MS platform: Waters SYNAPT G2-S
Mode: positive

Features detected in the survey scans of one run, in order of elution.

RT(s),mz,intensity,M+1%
610,136.022,4.3e2,-
610,336.130,4.0e2,-
610,384.846,3.9e2,-
610,640.815,3.9e2,-
610,251.127,3.8e2,-
610,280.097,3.7e2,-
610,190.912,2.8e2,-
610,199.095,2.7e2,-
610,179.092,2.0e2,-
610,255.059,2.0e2,-
614,215.126,3.5e3,-
614,383.313,3.4e3,-
614,174.128,1.3e3,-
614,207.111,8.5e2,-
614,185.115,8.4e2,-
614,182.058,8.0e2,-
614,315.178,7.9e2,-
614,135.003,7.5e2,-
614,294.939,6.5e2,-
614,177.114,6.0e2,-
614,153.103,5.7e2,-
614,149.108,5.0e2,-
614,289.154,5.0e2,-
614,229.068,4.1e2,-
614,267.097,3.5e2,-
614,354.895,3.5e2,-
614,157.084,3.5e2,-
614,178.160,3.3e2,-
614,293.171,3.3e2,-
614,329.207,2.9e2,-
614,164.082,2.2e2,-
619,243.121,1.0e3,-
619,488.872,3.1e2,-
619,588.807,2.1e2,-
622,137.108,9.6e2,-
622,349.183,2.7e2,-
622,235.131,2.5e2,-
622,844.779,2.4e2,-
627,708.806,5.5e2,-
627,124.077,5.2e2,-
627,776.796,3.4e2,-
627,356.192,3.2e2,-
627,191.119,2.9e2,-
627,165.049,2.6e2,-
627,448.886,2.2e2,-
630,257.136,1.4e3,-
630,164.119,6.5e2,-
630,705.512,5.4e2,-
630,165.103,4.6e2,-
630,572.834,4.3e2,-
630,273.132,3.4e2,-
630,179.119,3.3e2,-
630,802.795,3.3e2,-
630,410.849,2.9e2,-
630,151.087,2.9e2,-
630,556.860,2.6e2,-
630,838.839,2.5e2,-
630,181.097,2.3e2,-
634,393.298,3.3e3,-
634,397.331,1.0e3,-
634,634.876,5.3e2,-
634,153.113,4.2e2,-
634,133.078,4.2e2,-
634,684.202,3.7e2,-
634,173.107,3.1e2,-
634,120.081,3.0e2,-
634,166.124,2.6e2,-
634,314.343,2.4e2,-
634,179.130,2.4e2,-
634,642.822,2.1e2,-
634,272.189,1.9e2,-
638,125.108,1.4e3,-
638,301.162,7.8e2,-
638,231.122,7.0e2,-
638,194.130,5.6e2,-
638,650.848,5.3e2,-
638,270.977,4.2e2,-
638,504.845,3.8e2,-
638,190.134,3.3e2,-
638,155.155,2.9e2,-
638,149.071,2.7e2,-
638,192.124,2.0e2,-
642,553.381,1.4e3,-
642,375.214,1.1e3,-
642,285.203,5.2e2,-
642,770.843,2.9e2,-
642,401.141,2.7e2,-
642,121.077,2.5e2,-
642,445.168,2.5e2,-
642,232.168,2.4e2,-
642,158.030,2.3e2,-
642,217.131,2.0e2,-
647,154.098,5.7e2,-
647,165.139,3.3e2,-
647,656.794,3.2e2,-
650,357.147,1.1e3,22
650,598.835,4.8e2,-
650,429.318,3.4e2,-
650,111.067,3.3e2,-
650,175.098,2.8e2,-
